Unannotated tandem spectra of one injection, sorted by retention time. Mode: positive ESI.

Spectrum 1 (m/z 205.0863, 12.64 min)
187.1481   0.74
177.1213   0.21
163.9347   0.48
163.1072   0.26
161.1657   0.20
149.0087   1.00
146.8332   0.44
144.9440   0.11
135.0304   0.47
121.0194   0.45

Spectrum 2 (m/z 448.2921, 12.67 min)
432.2608   0.07
431.2577   0.13
430.2498   0.27
403.1246   0.05
399.3600   0.05
392.2014   0.06
390.2177   1.00
388.1267   0.09
364.3018   0.06
317.2464   0.05

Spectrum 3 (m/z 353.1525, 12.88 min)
336.3675   0.13
335.3395   1.00
325.2845   0.09
317.3415   0.20
307.2621   0.18
293.1317   0.09
279.2266   0.12
261.2896   0.08
231.1215   0.38
164.9516   0.08

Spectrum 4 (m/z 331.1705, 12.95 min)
313.2577   0.80
295.7743   0.10
295.1611   1.00
275.0152   0.12
273.3375   0.10
271.2555   0.94
254.9677   0.14
253.0396   0.36
210.1735   0.08
207.1687   0.07

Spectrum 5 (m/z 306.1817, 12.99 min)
289.0377   0.26
288.2441   1.00
270.1859   0.27
265.1624   0.22
262.9678   0.16
248.2689   0.31
223.0662   0.53
222.1299   0.56
184.1350   0.36
183.0860   0.16

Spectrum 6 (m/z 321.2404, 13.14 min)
303.2353   1.00
275.2426   0.14
265.1129   0.06
263.1949   0.12
243.1595   0.55
203.0874   0.79
185.0988   0.07
156.1534   0.09
139.1562   0.17
119.0234   0.49

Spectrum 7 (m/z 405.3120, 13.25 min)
388.2625   0.04
387.3754   0.11
347.1605   0.04
330.3914   0.03
292.2769   0.07
170.0967   1.00
169.0783   0.33
155.1113   0.04

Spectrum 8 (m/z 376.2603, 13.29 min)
359.3115   0.48
358.2166   1.00
330.3712   0.12
303.1894   0.09
302.2814   0.21
293.2245   0.58
292.3378   0.12
195.2166   0.11
171.1024   0.09
99.0117   0.07

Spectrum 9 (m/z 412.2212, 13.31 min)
412.2207   0.70
369.2127   0.03
356.1581   0.73
355.1506   1.00
313.1527   0.17

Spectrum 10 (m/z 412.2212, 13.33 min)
403.7384   0.03
395.4026   0.11
394.4235   0.08
377.2900   0.03
369.2745   0.18
367.3289   0.04
357.3040   0.06
356.2852   1.00
355.3397   0.35
313.3064   0.07

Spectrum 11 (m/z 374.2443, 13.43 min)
357.3557   0.83
356.2858   1.00
339.3097   0.20
330.1474   0.32
329.3009   0.23
318.2598   0.30
316.3246   0.42
311.2479   0.23
244.2393   0.25
155.0006   0.19

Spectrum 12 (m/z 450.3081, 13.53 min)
433.2330   0.12
432.3078   0.21
414.3948   0.06
407.9243   0.04
405.3452   0.13
392.2522   1.00
391.3906   0.09
390.4013   0.07
388.2544   0.04
309.2770   0.04

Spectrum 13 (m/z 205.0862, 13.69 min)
187.1688   0.11
177.1199   0.50
175.1782   0.08
149.0778   1.00
147.0981   0.25
144.1498   0.09
135.0908   0.46
121.1105   0.10

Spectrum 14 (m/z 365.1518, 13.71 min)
348.2456   0.09
347.3171   1.00
329.3966   0.11
309.2224   0.09
307.3115   0.27
305.3081   0.34
283.2177   0.12
245.2656   0.11
221.2527   0.09
137.1109   0.11

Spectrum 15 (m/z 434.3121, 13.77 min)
425.8059   0.67
417.2935   1.00
416.2534   0.78
406.4587   0.28
388.7229   0.24
376.3913   0.49
335.3723   0.23
325.0738   0.32
322.8729   0.37
321.0590   0.50

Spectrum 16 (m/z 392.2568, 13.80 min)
374.2438   0.22
309.1695   0.03
308.1874   1.00
307.1846   0.53
306.1815   0.21
299.7453   0.04

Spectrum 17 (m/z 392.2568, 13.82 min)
374.3113   1.00
308.2502   0.30
307.2346   0.27
306.2234   0.08
290.2253   0.04

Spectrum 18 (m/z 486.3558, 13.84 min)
469.3014   1.00
399.3404   0.43

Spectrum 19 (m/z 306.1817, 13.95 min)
289.2427   0.16
288.2603   0.49
278.2119   0.10
263.2415   0.07
261.2542   0.28
243.2387   0.08
223.2466   1.00
222.0877   0.55
184.1433   0.98
183.1212   0.56

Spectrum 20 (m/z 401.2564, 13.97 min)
383.3196   0.07
356.3220   0.05
301.2102   1.00
300.2301   0.47
299.1968   0.20
201.0929   0.10
200.0568   0.07
199.0930   0.08

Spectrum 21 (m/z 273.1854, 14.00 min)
258.8959   0.05
255.2124   1.00
231.1954   0.06
229.1816   0.04
217.2198   0.19
215.1113   0.12
212.9641   0.04
177.1019   0.04
175.1404   0.05
149.0718   0.10

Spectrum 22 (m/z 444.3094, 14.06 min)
427.3416   1.00
426.2653   0.19
408.3176   0.04
399.3549   0.24
384.2946   0.04
381.3955   0.04
324.2091   0.06
146.1088   0.04

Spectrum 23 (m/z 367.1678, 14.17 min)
349.2554   1.00
339.9727   0.23
331.3530   0.20
321.3086   0.07
311.2317   0.12
309.0676   0.84
307.2746   0.31
281.2303   0.09
245.0924   0.13
149.0859   0.08

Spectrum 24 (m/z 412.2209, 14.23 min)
412.2205   0.68
369.2145   0.04
356.1580   0.78
355.1505   1.00
313.1524   0.19
257.0899   0.03

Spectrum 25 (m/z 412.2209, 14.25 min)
395.3430   0.06
394.3183   0.06
369.2226   0.16
367.2947   0.04
357.2663   0.06
356.1307   1.00
355.1771   0.33
313.2338   0.10

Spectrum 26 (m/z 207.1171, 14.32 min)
203.1712   0.04
202.1735   0.04
189.1929   0.19
151.1212   0.17
149.1573   0.04
135.0944   0.05
129.0254   1.00
123.1569   0.06
109.0806   0.05
91.0031   0.35

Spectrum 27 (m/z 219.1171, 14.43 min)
202.2290   0.09
201.1910   0.26
191.0563   0.10
178.1177   0.28
163.1284   0.14
161.1300   0.08
159.0131   0.10
141.0364   0.48
135.0164   0.16
90.9755   1.00

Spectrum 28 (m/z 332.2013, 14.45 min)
315.2906   0.40
314.3380   1.00
297.1942   0.27
287.2833   0.24
274.3169   0.40
273.1551   0.32
272.2560   0.16
219.0731   0.53
183.1450   0.14
148.9832   0.29

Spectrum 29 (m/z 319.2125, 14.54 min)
301.2945   0.36
263.0750   1.00
261.2879   0.06
207.0432   0.27
197.1018   0.57
179.1197   0.12
165.0722   0.06
149.0869   0.05
137.0564   0.35

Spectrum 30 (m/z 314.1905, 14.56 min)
297.2248   1.00
296.3452   0.28
295.7157   0.05
279.2885   0.03
272.2422   0.06
219.1060   0.30

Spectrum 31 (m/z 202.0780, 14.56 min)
202.0780   1.00
184.2061   0.01
142.1591   0.08

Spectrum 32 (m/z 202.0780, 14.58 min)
185.1666   0.28
184.1706   1.00
174.1218   0.11
160.0893   0.15
142.0731   0.65
112.9067   0.12
103.0013   0.12

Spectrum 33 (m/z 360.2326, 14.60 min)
344.2885   0.25
343.1564   1.00
342.1794   0.55
341.1978   0.24
315.2641   0.76
304.2001   0.19
275.1083   0.33
272.3311   0.24
271.0013   0.28
139.9902   0.29

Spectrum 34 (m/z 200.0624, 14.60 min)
200.2374   0.05
200.2016   0.15
200.1606   0.01
200.1354   0.01
200.1010   0.01
200.0625   1.00
200.0231   0.01
199.1787   0.01
199.1122   0.01
199.0548   0.03

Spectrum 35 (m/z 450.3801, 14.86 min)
433.3997   1.00
432.7103   0.15
361.3047   0.05
289.1869   0.20
216.9929   0.05
145.0187   0.12

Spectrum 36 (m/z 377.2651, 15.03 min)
360.2961   0.18
359.2908   1.00
349.3330   0.12
335.3420   0.20
333.1261   0.08
317.0605   0.12
293.1454   0.09
288.9455   0.08
208.9767   0.11
123.0334   0.08

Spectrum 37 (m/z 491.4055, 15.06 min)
417.2189   0.59
363.1714   0.09
361.1566   1.00
319.1089   0.09
307.1114   0.10
305.0937   0.32
269.1861   0.19
263.0475   0.11
251.0482   0.05
128.9539   0.05

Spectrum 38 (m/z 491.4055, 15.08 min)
483.5414   0.06
482.7533   0.19
474.4765   0.05
473.3578   1.00
435.3597   0.18
433.9806   0.04
417.3407   0.22

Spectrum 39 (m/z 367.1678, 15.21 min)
367.1657   1.00
349.2695   0.08
322.1789   0.09
294.1852   0.19
190.0866   0.22
176.1432   0.27
160.0426   0.08
149.0598   0.13
140.1432   0.08
104.0400   0.06

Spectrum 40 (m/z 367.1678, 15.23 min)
350.3677   0.15
349.3235   0.91
340.0995   0.33
335.3249   0.08
331.3513   0.21
309.1554   1.00
307.3723   0.22
249.2971   0.09
245.2177   0.10
176.0424   0.15

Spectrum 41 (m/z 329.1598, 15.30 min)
269.1888   0.08
268.2636   1.00
245.1181   0.17
226.8868   0.19
209.0965   0.44
187.1119   0.27
174.9922   0.12
149.0604   0.10
128.9542   0.07
98.9841   0.95

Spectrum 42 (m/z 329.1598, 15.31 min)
311.2459   0.33
273.0790   1.00
269.1339   0.49
268.3282   0.39
259.1259   0.10
253.0121   0.50
251.0746   0.26
217.1060   0.18
213.0782   0.28
209.0628   0.21

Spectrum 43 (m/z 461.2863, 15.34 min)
449.9675   0.57
411.3462   0.53
348.2898   1.00
277.9957   0.55
266.0788   0.58
200.0966   0.58
178.1328   0.60
177.9633   0.61
140.1433   0.81
136.8671   0.56

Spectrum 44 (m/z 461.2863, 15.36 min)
444.4532   0.90
443.4610   1.00
429.4802   0.44
419.3738   0.22
416.4950   0.32
401.3177   0.50
349.3469   0.64
341.3578   0.36
289.2507   0.27
241.1519   0.22

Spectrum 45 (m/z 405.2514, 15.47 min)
375.2516   0.58
321.1924   0.10
303.1815   1.00
291.1944   0.23
219.1241   0.04

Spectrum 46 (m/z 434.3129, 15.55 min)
417.3562   0.20
416.2409   1.00
389.1889   0.22
376.1479   0.10
371.3062   0.10
323.0366   0.14
310.2157   0.41
309.2030   0.09
105.9558   0.08
105.0447   0.20

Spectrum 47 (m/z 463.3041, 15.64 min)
463.3031   0.06
455.0450   1.00
446.2742   0.53
445.3418   0.33
417.4146   0.07
405.3756   0.39
403.4289   0.09
376.3558   0.17
370.7953   0.10
270.3030   0.10

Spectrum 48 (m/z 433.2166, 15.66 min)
193.1014   1.00
115.0541   0.18
105.0334   0.15
98.9840   0.36

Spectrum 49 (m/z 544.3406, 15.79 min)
536.3195   0.04
535.4543   0.13
527.4695   0.08
526.4241   1.00
184.0026   0.97

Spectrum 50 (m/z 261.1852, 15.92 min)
243.1416   0.66
217.1144   0.28
205.1213   0.58
201.2219   0.14
191.1019   0.24
177.0624   1.00
163.0310   0.62
149.1580   0.33
135.0904   0.46
107.0503   0.14

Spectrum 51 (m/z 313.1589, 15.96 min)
295.1190   1.00
257.1133   0.13
235.0601   0.22
217.0696   0.76
149.0112   0.04
90.9738   0.21

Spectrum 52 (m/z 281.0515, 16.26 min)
263.2004   1.00
262.2666   0.04
245.1629   0.26
239.2018   0.05
235.2393   0.15
223.0751   0.10
206.8463   0.08
193.0568   0.06
155.1359   0.06
97.0439   0.04

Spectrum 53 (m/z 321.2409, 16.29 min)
321.2401   1.00
303.2709   0.02
293.1524   0.03
209.1511   0.05
163.1490   0.02
137.0957   0.03
123.1169   0.03
121.1010   0.04
109.1009   0.05
95.0854   0.03

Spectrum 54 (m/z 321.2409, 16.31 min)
303.3257   1.00
285.1858   0.13
279.2556   0.12
265.1111   0.11
260.9990   0.08
247.2552   0.11
209.2191   0.09
195.1228   0.13
181.1340   0.08
149.1249   0.11

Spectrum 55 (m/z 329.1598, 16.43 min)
312.2888   0.17
311.2805   0.32
273.0300   0.19
269.2948   0.16
268.3102   1.00
252.9933   0.82
251.0028   0.42
245.1678   0.08
209.1069   0.11
187.0914   0.24

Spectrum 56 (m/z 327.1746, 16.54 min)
309.2328   0.39
267.1415   0.10
251.0380   0.35
249.1613   0.07
225.1641   0.07
214.2256   0.06
207.0201   1.00
205.1179   0.09
169.0392   0.56
105.0650   0.07

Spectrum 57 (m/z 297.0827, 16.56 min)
281.0898   1.00
279.2517   0.81
261.2879   0.16
255.2851   0.06
219.1384   0.61
193.1407   0.10
181.1134   0.06
179.1434   0.06
151.1606   0.10
137.1684   0.06

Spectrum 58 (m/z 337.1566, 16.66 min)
319.2878   1.00
301.3043   0.26
281.0358   0.05
279.3015   0.10
239.2094   0.05
223.2087   0.04
209.1934   0.11
191.1736   0.05
175.0884   0.05
155.1171   0.05

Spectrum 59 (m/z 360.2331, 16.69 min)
345.2312   0.43
343.2595   1.00
342.4042   0.77
341.7620   0.43
332.2728   0.43
315.2107   0.67
302.3701   0.52
300.8995   0.38
275.2071   0.49
268.1603   0.35

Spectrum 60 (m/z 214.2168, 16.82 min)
197.2198   0.41
196.2045   1.00
186.1874   0.19
179.0500   0.39
178.1421   0.53
139.1209   0.16
130.9603   0.10
121.0017   0.16
71.0970   0.18
58.0177   0.12

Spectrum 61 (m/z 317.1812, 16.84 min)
300.2283   0.06
299.3170   0.31
261.1589   0.09
233.1038   0.07
195.1502   0.19
194.1229   0.10
119.0571   0.24
118.0255   1.00
117.0235   0.78
106.0673   0.08

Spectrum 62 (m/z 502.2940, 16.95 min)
485.3829   1.00
484.3186   0.83
441.3817   0.03
361.3050   0.34

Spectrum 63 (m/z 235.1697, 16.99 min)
217.2134   1.00
207.1972   0.17
193.0161   0.14
179.1995   0.23
177.2047   0.14
165.1127   0.16
161.1413   0.14
151.1815   0.45
118.1358   0.71
111.1418   0.27

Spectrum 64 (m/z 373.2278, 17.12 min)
333.7710   0.50
284.2683   1.00
262.1897   0.48
225.7766   0.48
149.0604   0.57
137.0948   0.53
128.9522   0.64
123.0385   0.39
123.0334   0.41

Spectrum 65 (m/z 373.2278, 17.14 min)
365.8326   0.08
357.1800   0.14
356.1652   0.12
355.3430   1.00
317.2743   0.29
313.2592   0.18
289.1997   0.07
283.2328   0.10
271.2703   0.06
111.0231   0.06

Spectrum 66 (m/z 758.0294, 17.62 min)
739.6979   0.30
723.7264   0.31
713.7427   0.29
698.2706   0.36
607.9711   0.20
503.1623   0.42
429.3418   0.55
341.0894   0.42
281.0641   0.85
184.0684   1.00

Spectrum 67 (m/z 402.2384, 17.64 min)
386.3779   0.08
385.3953   0.31
361.3069   0.05
347.2903   0.19
343.2991   0.07
329.1389   1.00
319.2971   0.06
283.3451   0.10
273.0043   0.06
233.2883   0.04

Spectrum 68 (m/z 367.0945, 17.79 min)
349.2849   1.00
348.3658   0.09
340.0434   0.42
331.2441   0.11
321.2582   0.07
311.1279   0.12
308.9935   0.89
307.0567   0.07
245.1016   0.11
241.0731   0.17

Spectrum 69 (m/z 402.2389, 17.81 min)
385.3473   0.70
384.4334   0.85
357.3824   0.55
356.2946   0.25
346.3237   0.27
339.2875   0.25
318.1157   1.00
253.1766   0.21
217.1953   0.23
135.0256   0.24

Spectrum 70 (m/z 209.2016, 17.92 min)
191.1134   1.00
182.0746   0.06
177.1446   0.05
166.8936   0.04
164.1866   0.11
163.0928   0.22
153.1404   0.08
151.0678   0.11
133.1412   0.04
57.0460   0.04

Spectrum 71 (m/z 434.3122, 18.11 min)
425.8703   0.34
417.2242   1.00
416.1442   0.98
399.1203   0.62
389.4013   0.42
375.6553   0.49
374.3329   0.67
322.7430   0.90
313.1471   0.52
312.2310   0.38

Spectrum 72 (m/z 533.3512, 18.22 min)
524.8955   1.00
522.4072   0.54
516.2222   0.53
515.5293   0.63
508.9153   0.29
488.3995   0.26
475.4376   0.90
473.3512   0.25
413.2593   0.28
295.1489   0.26

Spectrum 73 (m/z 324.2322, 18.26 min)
307.3061   0.44
306.2821   1.00
296.3510   0.10
279.2359   0.33
269.2266   0.23
268.1837   0.87
266.2090   0.15
264.1698   0.16
212.1131   0.23
123.1030   0.12

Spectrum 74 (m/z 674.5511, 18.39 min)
664.2925   0.04
657.6415   0.22
656.6972   0.11
640.7929   0.04
639.3417   0.03
630.4450   0.06
405.3225   0.56
403.4608   0.05
297.2265   0.04
279.1221   1.00

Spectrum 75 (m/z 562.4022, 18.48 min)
554.3858   0.54
551.7441   0.93
545.4924   1.00
544.4832   0.68
520.3718   0.25
517.5946   0.32
505.4456   0.29
486.4252   0.28
357.2127   0.27
341.4227   0.36

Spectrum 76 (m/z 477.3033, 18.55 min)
477.3097   0.11
421.2404   0.07
365.1781   1.00
364.1752   0.65
363.1719   0.10
309.1163   0.25
308.1130   0.33
307.1077   0.08
252.0489   0.05
102.1276   0.43

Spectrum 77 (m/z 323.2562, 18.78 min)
306.3127   0.15
305.3307   1.00
295.3566   0.07
287.2978   0.18
268.1686   0.28
265.2813   0.07
263.1931   0.20
239.2490   0.07
123.1037   0.17
97.0423   0.11

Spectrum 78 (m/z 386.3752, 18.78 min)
328.3205   0.87
283.2632   1.00
249.0379   0.22
135.9079   0.22
128.9539   0.37
117.8640   0.23
93.0091   0.25

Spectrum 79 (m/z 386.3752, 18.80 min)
369.3255   0.16
368.3430   0.19
341.3492   0.05
328.3833   1.00
326.3875   0.04
283.3195   0.13
255.0948   0.03

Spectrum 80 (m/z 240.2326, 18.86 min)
223.2432   0.58
222.2204   0.91
198.9955   0.20
195.1528   1.00
194.2144   0.64
181.0811   0.65
142.1748   0.18
123.0236   0.17
100.1172   0.45
81.0889   0.14

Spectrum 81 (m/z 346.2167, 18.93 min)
329.2235   0.15
328.3935   0.35
311.1093   0.98
302.0437   0.07
301.3539   0.06
286.2045   0.10
262.1851   0.13
233.1769   0.21
208.1360   0.06
207.1367   1.00

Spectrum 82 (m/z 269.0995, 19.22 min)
251.2276   1.00
237.2187   0.06
233.2207   0.58
211.2024   0.06
193.2231   0.07
149.0980   0.11
139.0963   0.09
137.0784   0.07
123.0816   0.08
109.1458   0.08

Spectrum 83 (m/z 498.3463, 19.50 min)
481.4194   0.07
480.4125   1.00
478.4490   0.04
437.2558   0.11
185.9844   0.05
184.9635   0.05
183.9912   0.13

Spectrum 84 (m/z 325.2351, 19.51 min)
325.2351   1.00
307.2631   0.03
268.1690   0.03
265.9871   0.02
221.1181   0.02
171.1485   0.02
123.1168   0.02
114.0913   0.02
105.0334   0.02
95.0850   0.02

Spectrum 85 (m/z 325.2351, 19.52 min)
307.3549   1.00
298.3230   0.36
289.3584   0.18
267.2165   0.13
265.1532   0.14
251.2036   0.07
205.1603   0.07
193.1475   0.09
191.1184   0.07
123.0569   0.07

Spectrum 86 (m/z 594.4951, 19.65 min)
577.5315   1.00
576.6667   0.16
535.4792   0.07
534.4470   0.06
505.5007   0.12
433.3562   0.13
289.3320   0.27
217.1124   0.07
184.0385   0.12
145.0153   0.20

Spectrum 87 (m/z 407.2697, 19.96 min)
374.9680   0.30
351.2231   0.32
305.2493   0.47
282.3458   0.30
207.8933   0.35
149.0597   0.35
133.0867   1.00
129.8866   0.31
111.0761   0.28

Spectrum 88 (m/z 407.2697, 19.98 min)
389.3409   1.00
388.6614   0.12
351.3385   0.16
347.3579   0.59
307.2631   0.11
301.2580   0.12
291.2462   0.12
285.1556   0.19
239.2365   0.26
133.0939   0.16

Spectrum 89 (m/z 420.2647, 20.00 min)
411.9726   0.12
403.3537   0.99
402.3942   1.00
388.3867   0.30
385.4046   0.15
384.4214   0.15
364.2881   0.21
362.2825   0.12
360.2924   0.14
343.2283   0.12

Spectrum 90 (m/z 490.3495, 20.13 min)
482.4996   0.20
481.7239   0.70
473.3040   0.68
472.4639   1.00
454.5341   0.16
430.2677   0.28
404.7086   0.31
392.8740   0.45
352.4210   0.34
349.8750   0.15

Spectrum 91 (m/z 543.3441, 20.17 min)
535.1518   0.13
526.5084   0.61
525.5461   0.62
519.9110   0.10
508.4203   0.32
507.3627   0.16
496.4553   0.13
485.1788   1.00
480.4335   0.11
458.1596   0.13

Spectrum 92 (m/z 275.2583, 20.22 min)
258.1718   0.11
257.1953   0.83
233.1731   0.10
219.2259   0.21
191.1523   1.00
177.1540   0.14
153.1332   0.16
149.0817   0.33
107.0156   0.74
89.0919   0.21

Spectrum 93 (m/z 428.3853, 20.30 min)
411.2468   0.62
410.3468   0.41
383.2881   1.00
365.3893   0.35
359.0273   0.21
340.9387   0.79
318.9758   0.72
309.2422   0.24
270.2460   0.30
209.0051   0.22

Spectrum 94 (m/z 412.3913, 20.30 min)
370.1264   0.15
328.0796   0.43
301.1394   0.34
301.1080   0.44
273.1796   0.19
242.0946   1.00
177.7825   0.15
128.9538   0.43
128.0504   0.14
126.0064   0.16

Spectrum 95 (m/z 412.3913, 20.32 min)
395.4515   1.00
394.3760   0.93
367.4483   0.36
365.3039   0.11
356.4236   0.18
353.2951   0.17
349.3539   0.55
348.4101   0.12
309.3792   0.13
301.2827   0.12

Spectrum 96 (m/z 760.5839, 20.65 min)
743.6361   0.54
742.5301   0.08
684.6129   0.05
675.3372   0.09
606.7003   0.06
575.6040   0.14
547.4927   0.93
505.2261   0.09
503.3932   0.13
183.9936   1.00

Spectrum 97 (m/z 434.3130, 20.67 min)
417.3535   0.64
416.4128   1.00
399.2963   0.15
389.2675   0.30
376.3585   0.15
374.3357   0.23
323.0201   0.28
320.9768   0.36
296.1333   0.15
127.1200   0.15

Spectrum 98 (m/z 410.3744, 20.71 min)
393.4454   0.17
392.3952   0.28
369.2670   0.14
365.3306   0.03
351.2818   0.04
350.3748   1.00
307.3309   0.03

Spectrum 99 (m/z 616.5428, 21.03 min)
608.7041   0.05
608.0203   0.09
599.4989   0.07
504.4901   0.94
503.5327   1.00
502.5073   0.37
477.4828   0.21
476.4985   0.30
461.5216   0.14
140.0958   0.07

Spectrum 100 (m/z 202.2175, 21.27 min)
193.1009   0.14
184.1793   0.30
156.1423   0.16
144.0052   0.08
142.1675   1.00
115.1030   0.07

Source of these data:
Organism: Homo sapiens
Acquired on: LTQ Orbitrap Velos
Material: primary lung fibroblasts
Time: 12 h
Treatment: icMERS-CoV infection
Method: lipidomics LC-MS/MS, positive mode, HSS T3, LTQ Orbitrap Velos
Study: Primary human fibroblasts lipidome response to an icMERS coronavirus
